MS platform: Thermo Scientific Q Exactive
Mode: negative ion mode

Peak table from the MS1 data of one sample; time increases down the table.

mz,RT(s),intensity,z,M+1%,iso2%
587.979,814,2.2e5,-,-,-
466.107,816,2.4e5,-,-,-
191.105,816,2.2e5,-,-,-
111.009,818,1.1e6,-,-,-
194.030,818,1.0e6,-,-,-
136.892,818,6.0e5,-,-,-
765.042,818,4.5e5,1,23,57
442.017,818,2.6e5,-,-,-
184.002,818,2.4e5,-,-,-
135.895,818,2.2e5,-,-,-
709.123,818,2.1e5,-,-,-
482.962,820,9.0e5,1,13,-
123.902,820,7.0e5,-,-,-
187.996,820,6.2e5,-,-,-
78.936,820,5.4e5,-,-,-
197.895,820,5.4e5,-,-,-
184.986,820,4.8e5,-,-,-
178.884,820,3.5e5,-,-,-
194.901,820,3.3e5,-,-,-
202.012,820,2.6e5,-,-,-
370.979,820,2.5e5,-,-,-
209.030,820,2.3e5,-,-,-
97.006,821,1.5e6,-,-,-
277.033,821,1.4e6,1,9,-
603.966,821,9.9e5,1,11,-
74.025,821,9.7e5,-,-,-
96.932,821,9.2e5,-,-,-
254.959,821,6.6e5,-,-,-
239.017,821,6.4e5,1,9,-
523.999,821,3.1e5,-,-,-
481.977,821,2.6e5,-,-,-
701.943,821,2.4e5,-,-,-
88.988,821,2.4e5,-,-,-
96.933,823,1.6e6,-,-,-
78.982,823,6.5e5,-,-,-
334.880,823,4.2e5,-,-,-
610.800,823,3.5e5,-,-,-
608.837,823,3.2e5,-,-,-
194.842,823,2.6e5,-,-,-
404.054,823,2.6e5,-,-,-
